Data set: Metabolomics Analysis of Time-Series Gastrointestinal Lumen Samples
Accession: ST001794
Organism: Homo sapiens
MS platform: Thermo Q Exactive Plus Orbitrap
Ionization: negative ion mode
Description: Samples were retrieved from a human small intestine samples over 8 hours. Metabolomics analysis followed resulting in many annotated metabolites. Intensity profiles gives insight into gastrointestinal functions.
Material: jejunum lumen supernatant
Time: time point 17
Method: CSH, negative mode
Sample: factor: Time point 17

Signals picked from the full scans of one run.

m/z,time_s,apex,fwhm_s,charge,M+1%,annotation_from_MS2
141.0151,8,3.9e6,3,-,-,
141.0151,13,4.0e6,8,-,-,
212.0189,13,1.1e6,6,-,-,
141.0151,19,3.9e6,5,-,-,
212.0143,19,9.5e5,3,-,-,
154.9456,20,2.4e6,13,-,-,
155.0080,22,2.7e6,1,-,-,
367.2421,22,1.1e6,2,1,24,
239.9957,22,2.7e6,1,-,-,
230.0113,22,2.1e6,1,-,-,
225.0613,22,1.7e6,1,-,-,
182.0442,22,1.1e6,1,-,-,
377.1336,22,9.2e5,1,-,-,
188.9846,23,4.1e6,1,-,-,
153.0175,23,2.3e6,1,-,-,
484.2811,23,4.1e6,2,1,32,
187.0053,23,3.1e6,2,-,-,
913.6127,23,2.4e6,1,-,-,
897.6175,23,2.3e6,1,1,62,
511.2998,23,1.8e6,2,1,32,
203.0003,23,1.5e6,2,-,-,
352.0843,23,1.2e6,2,1,31,
131.0695,23,1.2e6,2,-,-,
448.3045,24,1.4e8,2,1,29,
464.2991,24,8.9e7,2,1,28,
498.2871,24,6.0e7,2,1,30,
514.2816,24,2.8e7,2,1,29,
446.2890,24,4.7e6,2,1,32,
806.4147,24,2.0e6,2,1,41,
496.2714,24,1.4e6,5,-,-,
385.1671,24,1.2e6,2,-,-,
116.0746,24,9.5e5,2,-,-,
378.0998,24,9.4e5,2,-,-,
401.1280,24,9.6e6,2,1,16,
341.1070,24,7.1e6,2,1,14,
161.0438,24,6.0e6,2,1,9,
790.4202,24,3.9e6,3,1,38,
840.4017,24,1.0e6,2,-,-,
377.0836,25,1.5e7,2,1,13,
391.2866,25,5.6e6,2,1,24,
683.2222,25,5.1e6,1,-,-,
256.0580,25,2.8e6,2,-,-,
215.0311,25,2.7e6,2,-,-,
387.1124,25,1.5e6,2,-,-,
212.1302,25,1.4e6,15,1,11,
212.0142,25,1.0e6,7,-,-,
258.0549,25,9.9e5,2,-,-,
217.0281,25,9.5e5,2,-,-,
130.0855,25,3.7e6,3,1,6,
431.1384,25,3.0e6,2,-,-,
179.0550,25,3.0e6,4,1,8,
269.0865,25,2.5e6,2,-,-,
217.0014,25,4.2e6,2,-,-,
171.1009,25,2.4e6,2,-,-,
165.0400,25,1.8e6,1,-,-,
150.0543,25,1.7e6,3,1,7,
164.0699,25,1.4e6,4,-,-,
242.1746,26,1.7e6,2,-,-,
142.0185,26,1.0e6,6,-,-,
514.2816,26,1.8e7,2,1,33,
546.3019,26,1.3e6,2,-,-,
464.2991,27,6.9e7,2,1,29,
221.1167,27,4.6e6,3,1,12,
446.2891,27,4.5e6,2,-,-,
913.6120,27,3.5e6,2,1,62,
205.0425,27,1.5e6,4,-,-,
484.2811,27,2.0e6,3,1,35,
448.3044,28,4.1e8,3,1,29,
530.3072,28,4.8e6,3,1,40,
498.2870,28,1.1e8,3,1,29,
897.6174,28,2.1e7,2,1,56,C52H85N2O10-
947.5997,28,4.6e6,2,1,67,
511.2999,28,2.2e6,3,-,-,
919.6003,28,1.4e6,2,1,64,
512.3030,28,1.3e6,3,1,20,
124.5715,28,1.2e6,3,-,-,
506.3460,28,2.2e6,2,1,38,
465.3195,28,2.0e6,3,1,35,
556.3285,29,2.3e7,2,1,31,
554.3126,29,1.5e6,2,1,28,
293.1743,29,1.4e6,1,-,-,
515.3021,31,7.6e6,2,1,32,
158.0594,31,4.3e6,2,1,11,
551.3022,31,1.4e6,2,1,34,
482.2922,32,3.9e7,2,1,29,
432.3097,32,7.5e6,2,1,29,
212.1288,32,1.2e6,3,-,-,
538.3183,32,1.3e6,3,1,35,
339.2635,33,1.4e7,2,1,20,
540.3342,33,2.4e6,2,1,31,
494.2925,33,9.4e5,2,-,-,
154.9456,34,2.1e6,6,-,-,
535.3074,34,2.7e6,2,1,31,
174.9521,34,1.1e6,54,-,-,
157.1216,35,9.5e5,2,-,-,
277.1795,36,1.0e7,2,1,16,
265.1466,36,4.5e6,2,1,13,
297.1515,37,3.7e6,3,1,19,
154.9456,37,2.4e6,4,-,-,
499.3077,38,2.4e6,3,1,35,
